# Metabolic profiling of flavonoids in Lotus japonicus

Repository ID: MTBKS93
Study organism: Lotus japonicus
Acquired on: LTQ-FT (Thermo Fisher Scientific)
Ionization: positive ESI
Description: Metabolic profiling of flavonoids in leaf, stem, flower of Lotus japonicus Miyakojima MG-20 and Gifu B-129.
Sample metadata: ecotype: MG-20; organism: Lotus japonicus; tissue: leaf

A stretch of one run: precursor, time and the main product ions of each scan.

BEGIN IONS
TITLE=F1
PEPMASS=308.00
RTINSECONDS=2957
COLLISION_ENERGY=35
174.95 175
176.92 45
179.95 45
201.92 348
208.03 92
208.99 140
237.87 40
243.99 884
244.99 264
246.01 28
265.83 615
266.84 66
279.90 999
280.90 145
END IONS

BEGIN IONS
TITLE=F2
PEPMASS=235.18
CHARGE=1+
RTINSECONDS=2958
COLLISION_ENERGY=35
85.91 999
86.89 47
END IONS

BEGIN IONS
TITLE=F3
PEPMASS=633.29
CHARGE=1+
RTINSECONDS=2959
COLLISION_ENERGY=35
287.00 26
460.07 75
461.11 32
478.14 45
479.12 32
510.10 708
511.14 239
599.13 44
600.23 41
601.05 999
602.08 307
END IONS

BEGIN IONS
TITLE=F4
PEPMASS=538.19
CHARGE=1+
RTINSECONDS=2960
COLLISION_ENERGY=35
297.00 540
315.00 279
339.01 354
381.04 254
466.79 188
467.04 193
467.98 82
484.86 999
485.94 227
502.84 395
503.87 87
520.83 622
521.74 102
521.94 115
END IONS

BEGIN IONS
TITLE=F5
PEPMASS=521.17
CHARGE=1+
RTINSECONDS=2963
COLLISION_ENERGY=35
272.01 126
273.05 58
297.00 513
315.03 226
339.03 475
363.08 129
381.01 414
422.82 46
466.91 152
484.91 999
501.99 64
502.61 154
502.90 195
503.79 53
END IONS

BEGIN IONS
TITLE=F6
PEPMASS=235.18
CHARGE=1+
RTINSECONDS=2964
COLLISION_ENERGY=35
85.92 999
86.92 45
END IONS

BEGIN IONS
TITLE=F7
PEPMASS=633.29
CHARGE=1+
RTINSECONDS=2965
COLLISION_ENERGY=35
287.02 40
460.17 99
461.00 26
461.23 29
478.05 50
479.04 23
510.13 623
511.13 217
601.09 999
602.12 356
END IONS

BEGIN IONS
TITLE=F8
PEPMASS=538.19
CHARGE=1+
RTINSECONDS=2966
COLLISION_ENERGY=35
297.05 469
298.01 83
315.05 275
339.05 317
381.09 223
382.04 61
466.96 253
467.95 65
484.95 999
485.90 257
502.90 322
503.77 66
520.80 626
521.83 106
END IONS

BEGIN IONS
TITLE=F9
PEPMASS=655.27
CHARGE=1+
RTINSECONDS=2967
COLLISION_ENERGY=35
483.11 29
579.19 76
580.23 24
623.15 999
624.14 336
END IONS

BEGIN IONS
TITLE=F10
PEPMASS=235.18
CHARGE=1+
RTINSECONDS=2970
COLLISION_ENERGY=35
85.96 999
86.95 59
END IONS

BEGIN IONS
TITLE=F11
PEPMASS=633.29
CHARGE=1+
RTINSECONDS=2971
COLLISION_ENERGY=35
287.09 28
460.14 81
461.14 30
478.13 42
510.13 397
511.14 131
601.10 999
602.08 300
END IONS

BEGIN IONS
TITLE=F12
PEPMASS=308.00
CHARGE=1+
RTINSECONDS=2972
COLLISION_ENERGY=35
174.83 84
176.97 44
179.95 44
201.91 293
203.02 40
207.95 81
208.99 88
243.99 833
245.00 272
245.95 34
265.84 587
266.83 72
279.96 999
280.95 158
END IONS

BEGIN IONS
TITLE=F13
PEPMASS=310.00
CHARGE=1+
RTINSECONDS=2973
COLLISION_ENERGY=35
176.88 93
201.91 159
203.95 210
208.96 85
243.95 330
245.00 221
246.00 690
246.96 188
266.95 88
267.87 717
280.92 114
281.07 98
281.96 999
282.95 143
END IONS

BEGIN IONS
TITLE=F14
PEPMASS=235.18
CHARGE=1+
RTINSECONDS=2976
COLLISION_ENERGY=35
85.91 999
86.96 62
END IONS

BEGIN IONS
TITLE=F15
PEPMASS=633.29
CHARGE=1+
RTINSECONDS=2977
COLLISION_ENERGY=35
287.05 24
460.10 56
478.05 40
510.17 317
511.11 86
601.06 999
602.06 310
END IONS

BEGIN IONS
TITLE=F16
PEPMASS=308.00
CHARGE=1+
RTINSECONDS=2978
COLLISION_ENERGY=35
174.86 145
201.86 349
202.91 58
207.83 77
208.01 105
209.00 127
237.83 60
243.92 937
244.91 292
245.93 56
265.82 760
266.86 77
279.91 999
280.96 127
END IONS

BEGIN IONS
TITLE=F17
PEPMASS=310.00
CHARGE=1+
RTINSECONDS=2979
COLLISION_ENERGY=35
176.94 93
201.92 150
203.91 224
209.03 86
210.04 71
243.95 276
245.00 248
246.01 643
246.97 175
266.83 88
267.83 615
280.94 137
281.91 999
282.93 112
END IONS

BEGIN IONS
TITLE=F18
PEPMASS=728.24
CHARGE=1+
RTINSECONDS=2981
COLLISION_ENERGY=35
311.07 519
328.99 367
353.05 593
395.05 591
468.92 283
480.96 250
487.07 254
499.01 999
504.83 351
510.97 176
516.79 327
534.78 311
656.96 254
675.00 173
END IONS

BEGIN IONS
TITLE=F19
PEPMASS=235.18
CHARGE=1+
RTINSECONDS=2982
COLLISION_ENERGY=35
85.96 999
87.00 45
END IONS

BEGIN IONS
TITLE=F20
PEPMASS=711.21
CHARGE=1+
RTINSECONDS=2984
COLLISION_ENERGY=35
285.98 334
311.09 614
352.92 465
448.16 490
468.89 326
480.76 335
498.90 926
516.78 701
534.79 999
580.21 648
656.83 494
657.02 467
674.90 403
692.81 432
END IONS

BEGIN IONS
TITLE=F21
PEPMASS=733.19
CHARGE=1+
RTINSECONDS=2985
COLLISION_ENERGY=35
402.97 20
513.17 524
514.09 162
557.10 999
558.10 264
689.06 142
690.01 41
END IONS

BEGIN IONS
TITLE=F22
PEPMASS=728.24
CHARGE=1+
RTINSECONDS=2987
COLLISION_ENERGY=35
310.96 505
328.98 305
352.95 572
395.05 636
468.96 376
480.83 240
498.92 999
504.79 433
516.82 425
534.74 401
535.01 279
639.01 209
657.00 304
674.96 205
END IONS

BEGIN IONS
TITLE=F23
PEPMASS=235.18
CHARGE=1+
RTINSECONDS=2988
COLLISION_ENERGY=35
85.91 999
86.92 55
END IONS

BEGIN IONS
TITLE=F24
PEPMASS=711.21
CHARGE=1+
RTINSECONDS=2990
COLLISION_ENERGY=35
310.99 569
352.95 502
395.12 409
468.96 396
480.93 475
498.91 807
504.75 486
516.87 999
534.44 401
534.80 998
656.70 397
657.03 395
674.98 506
692.75 547
END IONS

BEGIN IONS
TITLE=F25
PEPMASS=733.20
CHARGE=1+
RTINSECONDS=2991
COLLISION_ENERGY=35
403.09 24
513.14 645
514.17 174
557.07 999
558.06 323
689.04 157
689.91 41
690.12 41
END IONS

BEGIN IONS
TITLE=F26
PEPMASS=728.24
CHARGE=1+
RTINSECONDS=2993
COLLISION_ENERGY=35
310.96 546
328.98 265
353.07 531
395.10 526
451.06 242
468.87 402
480.88 294
487.03 216
498.94 999
499.93 237
504.80 292
516.85 348
534.73 375
657.07 234
END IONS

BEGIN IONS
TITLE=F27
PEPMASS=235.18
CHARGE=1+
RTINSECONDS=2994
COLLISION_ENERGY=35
85.96 999
86.97 57
END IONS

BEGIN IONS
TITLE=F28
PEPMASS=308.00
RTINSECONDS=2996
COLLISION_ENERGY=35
174.88 117
201.81 321
202.89 35
207.96 69
208.98 103
215.92 36
237.83 42
243.99 999
244.97 256
245.97 39
265.87 728
266.83 65
279.86 873
280.94 126
END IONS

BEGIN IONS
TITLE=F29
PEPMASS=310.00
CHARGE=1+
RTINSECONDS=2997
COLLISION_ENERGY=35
176.85 97
201.86 94
203.92 213
207.98 65
209.05 72
209.87 63
243.99 364
244.95 217
245.98 661
246.93 185
267.83 718
280.93 150
281.92 999
282.93 106
END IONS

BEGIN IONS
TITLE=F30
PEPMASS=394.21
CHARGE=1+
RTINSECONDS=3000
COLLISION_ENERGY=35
126.91 40
144.91 24
230.87 182
247.97 26
248.85 999
249.82 43
266.00 26
340.95 63
358.91 68
END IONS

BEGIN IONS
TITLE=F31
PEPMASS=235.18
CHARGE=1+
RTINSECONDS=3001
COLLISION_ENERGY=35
85.91 999
86.92 49
END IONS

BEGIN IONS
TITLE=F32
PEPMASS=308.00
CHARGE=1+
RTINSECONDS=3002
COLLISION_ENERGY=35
174.86 127
176.94 57
179.97 53
201.90 360
202.92 38
207.94 90
208.93 89
237.93 55
243.92 839
245.01 246
265.78 521
266.80 50
279.96 999
280.90 127
END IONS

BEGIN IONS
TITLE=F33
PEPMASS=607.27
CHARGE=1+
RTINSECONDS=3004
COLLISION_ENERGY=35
363.10 100
364.05 25
364.31 21
365.08 24
394.12 26
395.13 999
396.09 247
397.15 88
448.15 103
577.17 31
END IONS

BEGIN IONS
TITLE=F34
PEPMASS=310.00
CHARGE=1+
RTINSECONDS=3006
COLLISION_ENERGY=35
176.90 76
201.88 124
203.92 195
208.97 74
243.92 293
244.96 188
246.00 539
247.03 117
266.88 70
267.83 508
268.84 55
280.96 113
281.91 999
282.93 106
END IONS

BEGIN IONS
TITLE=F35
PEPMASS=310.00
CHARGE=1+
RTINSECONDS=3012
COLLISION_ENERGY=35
201.82 170
203.87 257
208.97 114
243.91 432
244.93 213
245.92 659
246.87 156
247.08 153
266.89 121
267.82 570
268.86 111
280.92 128
281.95 999
282.92 121
END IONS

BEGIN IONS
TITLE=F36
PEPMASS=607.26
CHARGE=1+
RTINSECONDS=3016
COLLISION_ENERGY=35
264.95 27
363.10 99
364.14 50
365.12 30
368.16 36
395.09 999
396.06 248
397.14 130
448.05 119
448.50 28
574.91 26
577.16 27
577.37 44
591.09 33
END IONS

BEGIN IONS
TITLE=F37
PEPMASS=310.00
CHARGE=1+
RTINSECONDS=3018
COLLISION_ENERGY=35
174.99 77
176.85 87
201.88 137
203.90 213
208.87 87
243.93 327
244.92 209
245.95 761
246.92 184
267.81 451
268.91 72
280.91 153
281.93 999
282.96 121
END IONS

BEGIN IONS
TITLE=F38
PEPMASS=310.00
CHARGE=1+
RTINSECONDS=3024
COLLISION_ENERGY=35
176.82 81
201.86 162
203.90 187
208.00 72
209.00 93
210.96 69
244.00 354
244.92 179
245.92 668
246.91 189
267.82 491
280.80 94
281.90 999
282.91 125
END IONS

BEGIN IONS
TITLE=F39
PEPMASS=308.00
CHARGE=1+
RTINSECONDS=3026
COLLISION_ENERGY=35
174.88 142
180.01 38
201.90 370
208.03 107
209.00 122
215.96 61
222.87 38
237.83 30
243.92 931
244.95 237
265.89 501
266.84 42
279.90 999
280.91 130
END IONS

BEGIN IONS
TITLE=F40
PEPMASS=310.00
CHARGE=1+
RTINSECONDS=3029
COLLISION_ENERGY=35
176.91 86
201.90 105
203.86 231
209.00 76
243.93 290
244.95 204
245.95 573
246.86 169
266.87 67
267.87 412
268.85 64
280.88 130
281.91 999
282.86 107
END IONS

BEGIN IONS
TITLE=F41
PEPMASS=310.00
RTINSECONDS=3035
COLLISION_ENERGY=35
176.87 89
201.86 151
203.86 228
207.95 86
208.98 146
243.92 329
245.01 211
246.00 695
246.97 312
266.76 91
267.87 605
281.00 101
281.91 999
282.89 126
END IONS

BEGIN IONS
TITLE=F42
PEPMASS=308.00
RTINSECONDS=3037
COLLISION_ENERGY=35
174.94 137
179.91 78
201.89 639
207.93 87
209.08 92
243.99 999
245.03 178
259.94 64
265.12 70
265.89 361
279.91 843
280.88 103
281.81 162
281.99 113
END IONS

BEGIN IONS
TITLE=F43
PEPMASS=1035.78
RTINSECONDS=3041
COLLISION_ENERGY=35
470.95 58
726.60 32
851.31 62
888.73 133
960.97 58
961.76 37
1014.36 104
1017.94 999
1018.20 232
1018.66 66
END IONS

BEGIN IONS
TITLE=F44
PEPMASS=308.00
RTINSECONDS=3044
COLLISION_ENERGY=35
174.80 81
175.01 90
201.87 384
207.95 95
208.86 92
216.03 85
243.95 999
244.87 230
245.77 86
245.96 137
265.87 553
279.91 975
281.20 75
281.86 136
END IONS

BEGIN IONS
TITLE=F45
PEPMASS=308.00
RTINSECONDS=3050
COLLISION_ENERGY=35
174.94 257
180.00 125
201.86 476
207.96 153
208.87 164
209.08 122
243.95 999
245.00 172
245.27 126
245.96 129
265.82 537
279.91 812
281.03 157
281.94 176
END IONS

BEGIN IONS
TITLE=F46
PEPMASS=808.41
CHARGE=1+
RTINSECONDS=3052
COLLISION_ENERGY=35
665.78 262
679.71 605
680.25 129
722.25 208
727.43 115
736.24 999
780.28 412
781.15 132
781.35 124
787.73 270
791.23 83
792.76 82
792.99 61
793.23 97
END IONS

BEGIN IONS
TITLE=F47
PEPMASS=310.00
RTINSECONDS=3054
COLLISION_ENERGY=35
176.85 141
201.86 157
203.91 298
208.87 98
209.91 90
243.91 385
244.87 183
245.91 872
246.94 221
267.82 526
280.71 83
281.01 104
281.91 999
282.95 148
END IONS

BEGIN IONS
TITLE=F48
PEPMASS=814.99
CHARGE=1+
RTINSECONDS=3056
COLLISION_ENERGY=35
241.91 114
343.89 145
345.74 101
345.96 136
437.87 864
438.81 174
439.79 999
441.73 172
442.00 156
531.92 93
533.94 147
616.91 105
665.31 94
766.75 90
END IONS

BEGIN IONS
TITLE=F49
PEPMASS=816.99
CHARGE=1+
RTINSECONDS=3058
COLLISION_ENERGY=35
241.96 73
243.94 59
343.94 105
345.90 138
437.95 429
438.90 94
439.86 999
440.81 183
441.82 538
442.83 54
443.86 52
533.95 124
535.89 56
618.96 62
END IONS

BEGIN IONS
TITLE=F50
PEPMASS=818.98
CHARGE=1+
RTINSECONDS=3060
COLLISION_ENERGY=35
241.95 72
243.90 79
345.95 160
347.91 194
437.80 158
437.99 141
439.86 999
440.86 253
441.83 924
442.85 139
443.86 171
533.84 169
535.81 122
619.03 102
END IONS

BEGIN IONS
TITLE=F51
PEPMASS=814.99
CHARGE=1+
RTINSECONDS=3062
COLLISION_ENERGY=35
241.97 114
343.85 118
345.90 114
347.76 43
437.92 842
438.86 108
439.87 999
440.86 59
441.79 216
455.45 37
457.56 33
531.81 100
533.85 132
619.02 49
END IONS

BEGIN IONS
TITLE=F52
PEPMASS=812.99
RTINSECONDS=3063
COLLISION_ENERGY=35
437.87 382
439.89 216
666.71 91
680.26 170
680.79 281
681.12 127
723.27 101
736.30 145
736.80 279
737.26 999
737.71 309
788.78 200
802.28 107
802.82 371
END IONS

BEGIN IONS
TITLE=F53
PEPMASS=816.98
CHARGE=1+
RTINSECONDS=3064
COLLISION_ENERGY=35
241.94 56
343.84 73
345.95 94
347.97 53
437.87 335
438.94 96
439.83 999
440.83 150
441.82 422
442.82 37
531.86 46
533.86 128
535.86 45
618.90 54
END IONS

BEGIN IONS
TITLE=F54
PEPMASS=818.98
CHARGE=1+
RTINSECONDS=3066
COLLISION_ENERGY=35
241.98 97
343.78 69
345.87 143
347.90 139
437.84 179
439.84 999
440.82 220
441.84 920
442.81 144
443.82 129
533.74 82
533.95 106
535.91 101
619.05 66
END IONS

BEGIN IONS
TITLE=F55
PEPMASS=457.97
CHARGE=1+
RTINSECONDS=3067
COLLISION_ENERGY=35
195.04 70
308.05 105
372.22 42
386.67 38
421.09 117
438.09 87
439.01 238
439.87 999
442.00 54
448.94 45
449.06 46
449.73 54
449.96 39
451.09 33
END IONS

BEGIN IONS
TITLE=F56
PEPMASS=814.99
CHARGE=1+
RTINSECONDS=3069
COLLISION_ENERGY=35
242.01 97
343.94 158
345.92 148
437.93 984
438.91 143
439.90 999
440.88 96
441.92 155
455.33 41
457.43 44
531.89 148
533.84 133
616.99 64
618.99 59
END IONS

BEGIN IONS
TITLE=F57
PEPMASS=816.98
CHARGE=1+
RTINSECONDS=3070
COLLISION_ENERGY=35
241.96 74
343.87 87
345.82 145
347.86 65
437.92 434
438.96 102
439.90 999
440.93 173
441.90 472
442.91 45
531.82 66
533.83 98
535.84 55
619.00 51
END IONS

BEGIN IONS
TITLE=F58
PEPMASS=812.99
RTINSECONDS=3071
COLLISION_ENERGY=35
241.99 147
343.83 160
437.96 931
438.90 141
439.86 641
680.20 160
680.69 331
681.24 130
736.21 178
737.19 999
737.69 533
788.85 253
802.21 118
802.82 420
END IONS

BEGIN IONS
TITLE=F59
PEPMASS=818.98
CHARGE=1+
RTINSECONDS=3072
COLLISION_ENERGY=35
243.99 114
345.86 144
347.81 225
349.83 101
437.91 113
438.85 101
439.82 864
440.85 240
441.91 999
442.72 130
442.97 175
443.92 367
533.98 130
736.32 128
END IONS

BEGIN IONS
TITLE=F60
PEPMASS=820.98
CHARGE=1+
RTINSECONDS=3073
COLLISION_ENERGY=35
241.99 55
244.04 63
345.91 81
347.86 153
439.99 516
440.92 110
441.90 999
442.90 182
443.82 367
444.82 56
533.79 52
535.87 99
537.93 52
621.00 49
END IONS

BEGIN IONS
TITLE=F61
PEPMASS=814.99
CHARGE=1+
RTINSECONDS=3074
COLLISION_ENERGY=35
241.92 98
343.81 173
345.89 127
347.91 40
437.92 858
438.90 124
439.83 999
440.82 100
441.87 240
455.44 43
531.82 100
533.90 105
616.88 40
619.00 72
END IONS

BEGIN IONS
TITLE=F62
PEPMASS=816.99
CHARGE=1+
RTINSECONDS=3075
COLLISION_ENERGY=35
241.94 74
243.93 44
343.82 83
345.91 153
347.91 77
437.92 399
438.90 100
439.89 999
440.79 122
441.83 354
531.87 43
533.85 120
535.86 47
619.00 53
END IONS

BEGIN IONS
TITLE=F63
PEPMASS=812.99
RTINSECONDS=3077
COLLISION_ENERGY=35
343.89 107
437.90 553
439.88 358
680.19 129
680.74 454
681.31 145
736.27 162
736.79 289
737.32 999
737.80 337
788.75 248
789.07 204
802.72 559
803.33 122
END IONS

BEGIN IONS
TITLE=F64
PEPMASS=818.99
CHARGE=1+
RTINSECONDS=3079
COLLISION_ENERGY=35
242.00 60
243.98 59
343.92 60
345.91 172
347.88 113
437.96 152
439.96 999
440.91 162
441.92 801
442.87 118
443.86 125
533.86 110
535.90 106
618.99 47
END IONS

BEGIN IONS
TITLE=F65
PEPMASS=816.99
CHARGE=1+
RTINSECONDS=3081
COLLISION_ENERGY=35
241.99 75
343.76 93
345.92 263
347.89 131
437.87 437
438.64 78
438.92 125
439.83 999
440.81 274
441.81 726
442.87 115
457.60 110
533.88 153
619.13 172
END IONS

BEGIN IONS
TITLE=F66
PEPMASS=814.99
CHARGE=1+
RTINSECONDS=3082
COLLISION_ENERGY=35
242.00 100
341.92 34
343.88 158
345.95 110
437.91 999
438.86 136
439.85 805
440.87 97
441.86 91
531.95 104
533.92 106
616.80 36
617.04 40
618.99 41
END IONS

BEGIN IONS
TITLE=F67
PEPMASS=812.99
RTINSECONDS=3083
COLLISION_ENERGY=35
343.90 183
437.87 891
438.86 124
439.86 519
531.92 151
680.31 166
680.69 276
681.16 137
736.28 136
736.83 301
737.23 999
737.73 373
788.76 184
802.81 285
END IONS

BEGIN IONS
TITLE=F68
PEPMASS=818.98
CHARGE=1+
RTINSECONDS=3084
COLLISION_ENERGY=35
241.99 84
244.04 57
343.87 58
345.87 151
347.94 100
437.96 195
439.87 999
440.88 159
441.86 749
442.86 126
443.86 102
533.90 91
535.94 94
618.98 49
END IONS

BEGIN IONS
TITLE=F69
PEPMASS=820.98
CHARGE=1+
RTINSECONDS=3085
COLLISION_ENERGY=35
242.00 115
243.97 91
345.78 150
347.77 167
439.50 114
439.92 530
440.90 111
441.87 999
442.90 223
443.87 445
444.95 131
533.96 92
535.95 88
620.91 89
END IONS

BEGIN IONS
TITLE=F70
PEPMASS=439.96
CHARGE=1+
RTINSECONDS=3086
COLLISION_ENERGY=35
179.99 381
181.03 78
199.81 67
241.98 698
242.96 143
244.00 305
260.01 74
261.74 47
344.91 91
345.92 999
346.91 165
347.85 174
401.84 53
403.82 83
END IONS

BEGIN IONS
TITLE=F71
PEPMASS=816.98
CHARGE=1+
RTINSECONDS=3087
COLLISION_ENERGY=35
242.00 82
343.89 116
345.86 155
347.86 63
437.88 340
438.74 77
438.95 78
439.87 999
440.91 206
441.91 449
531.82 66
533.86 116
535.81 64
619.01 71
END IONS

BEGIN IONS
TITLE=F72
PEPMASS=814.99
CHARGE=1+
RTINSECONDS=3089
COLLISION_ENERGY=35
241.94 125
341.85 71
343.87 169
345.87 191
347.91 58
437.89 670
438.85 118
439.82 999
440.94 103
441.86 215
457.44 64
531.92 94
533.90 123
535.55 64
END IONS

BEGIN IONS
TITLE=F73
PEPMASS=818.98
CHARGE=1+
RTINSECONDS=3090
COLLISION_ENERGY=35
241.98 71
343.92 67
345.95 178
347.92 135
437.93 200
439.90 999
440.86 182
441.87 814
442.91 107
443.87 136
457.47 56
533.97 133
535.90 114
619.08 60
END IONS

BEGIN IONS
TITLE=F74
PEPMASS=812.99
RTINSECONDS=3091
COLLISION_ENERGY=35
343.87 238
437.86 999
438.83 181
439.74 616
439.93 659
531.82 177
680.32 187
680.73 396
736.41 196
736.72 291
737.26 979
737.78 307
788.77 280
802.82 440
END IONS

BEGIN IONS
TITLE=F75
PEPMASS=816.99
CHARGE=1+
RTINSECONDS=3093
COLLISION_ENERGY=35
242.00 75
343.91 97
345.95 158
347.77 54
347.95 67
437.86 411
438.91 104
439.87 999
440.83 146
441.90 407
457.46 53
531.91 80
533.91 175
619.04 57
END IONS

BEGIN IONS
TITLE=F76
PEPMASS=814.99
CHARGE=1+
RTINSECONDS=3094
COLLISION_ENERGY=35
242.04 91
341.92 35
343.92 173
345.93 125
437.99 999
438.91 162
439.90 850
440.90 105
441.90 74
531.86 112
533.89 87
616.96 39
618.88 35
619.08 34
END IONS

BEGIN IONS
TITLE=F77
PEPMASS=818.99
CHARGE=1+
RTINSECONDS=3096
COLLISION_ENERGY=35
241.99 80
243.99 62
343.89 61
345.88 167
347.82 131
437.88 172
439.91 999
440.92 204
441.91 879
442.90 134
443.86 161
533.87 133
535.85 117
618.99 52
END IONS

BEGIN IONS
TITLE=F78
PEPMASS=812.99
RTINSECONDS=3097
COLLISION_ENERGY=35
343.84 158
437.92 872
439.91 549
531.85 138
680.21 144
680.78 401
681.22 130
723.23 130
736.80 329
737.19 999
737.72 320
738.13 127
788.82 231
802.85 464
END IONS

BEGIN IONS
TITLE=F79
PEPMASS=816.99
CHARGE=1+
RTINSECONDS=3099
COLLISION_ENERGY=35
242.04 78
244.01 36
343.87 91
345.92 124
347.96 36
437.99 471
438.91 82
439.90 999
440.91 130
441.87 274
457.48 36
531.89 57
533.91 117
618.95 50
END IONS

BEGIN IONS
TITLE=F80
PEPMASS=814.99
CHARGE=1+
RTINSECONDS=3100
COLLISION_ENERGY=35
241.90 80
343.82 117
345.77 135
346.00 150
437.92 830
438.83 154
439.22 52
439.83 999
440.85 114
441.81 186
457.68 55
531.80 69
533.87 127
618.92 58
END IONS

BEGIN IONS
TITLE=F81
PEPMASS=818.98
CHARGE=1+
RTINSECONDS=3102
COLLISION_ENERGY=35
242.00 97
345.92 166
347.86 130
437.86 179
439.83 793
440.90 226
441.92 999
442.97 194
443.89 384
533.91 105
534.77 103
535.87 139
621.09 90
786.22 94
END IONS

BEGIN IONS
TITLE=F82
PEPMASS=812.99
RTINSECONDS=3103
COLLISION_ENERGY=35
343.73 147
345.91 143
437.87 915
438.87 146
439.85 616
533.93 137
666.73 126
680.55 295
736.65 274
737.29 999
737.67 308
788.77 282
789.30 194
802.74 488
END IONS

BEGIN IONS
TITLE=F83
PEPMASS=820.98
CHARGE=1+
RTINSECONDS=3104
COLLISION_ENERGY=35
241.91 54
243.97 74
345.87 102
347.86 128
349.88 54
439.92 486
440.92 90
441.91 999
442.87 158
443.85 380
444.83 47
533.83 51
535.90 125
537.86 49
END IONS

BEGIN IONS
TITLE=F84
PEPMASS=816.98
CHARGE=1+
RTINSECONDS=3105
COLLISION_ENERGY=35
241.95 74
343.86 102
345.78 125
347.87 56
437.91 425
438.86 84
439.85 999
440.82 146
441.85 457
443.91 50
457.51 53
533.85 113
535.90 102
619.05 59
END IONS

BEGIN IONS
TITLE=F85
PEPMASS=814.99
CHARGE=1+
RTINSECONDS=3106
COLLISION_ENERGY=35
241.91 100
343.88 128
345.93 150
437.85 719
438.77 139
439.82 999
440.74 52
440.96 80
441.75 203
442.02 163
457.50 69
531.84 100
533.91 110
619.03 81
END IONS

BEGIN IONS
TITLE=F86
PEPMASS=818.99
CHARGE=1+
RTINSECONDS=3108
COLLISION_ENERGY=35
241.94 94
243.98 84
345.95 138
347.91 194
437.91 239
439.83 999
440.87 202
441.82 990
442.90 141
443.74 159
443.94 180
533.79 129
534.02 112
535.77 142
END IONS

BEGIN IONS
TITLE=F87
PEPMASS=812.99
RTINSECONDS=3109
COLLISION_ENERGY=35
343.95 128
437.91 844
439.90 365
531.92 117
680.25 158
680.67 323
681.27 111
736.29 135
736.76 353
737.28 999
737.80 342
788.71 195
802.47 168
802.83 345
END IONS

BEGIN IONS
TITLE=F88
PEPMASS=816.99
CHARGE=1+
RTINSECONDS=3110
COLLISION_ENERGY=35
343.78 121
345.90 233
347.82 138
437.90 334
438.91 106
439.87 999
440.79 204
440.99 210
441.84 586
442.82 108
533.90 140
535.82 80
618.87 79
619.09 94
END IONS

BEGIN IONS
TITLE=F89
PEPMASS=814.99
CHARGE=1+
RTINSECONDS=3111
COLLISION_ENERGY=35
241.93 104
343.85 144
345.75 212
345.93 210
437.89 576
438.91 107
439.86 999
440.79 83
440.99 80
441.91 280
455.52 61
457.62 64
531.74 63
533.87 188
END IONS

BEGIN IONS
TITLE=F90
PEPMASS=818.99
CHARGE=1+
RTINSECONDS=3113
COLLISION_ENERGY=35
242.00 75
243.87 76
345.80 112
347.88 146
437.90 199
439.82 999
440.83 262
441.86 870
442.91 161
443.86 208
533.76 113
534.02 120
535.91 112
620.95 67
END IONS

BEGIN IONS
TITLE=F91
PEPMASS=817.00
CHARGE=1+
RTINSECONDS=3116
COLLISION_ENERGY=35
241.95 62
343.63 54
343.96 87
345.83 174
347.90 81
437.90 313
438.94 121
439.89 999
440.83 207
441.86 468
442.90 71
533.74 89
533.99 101
535.96 68
END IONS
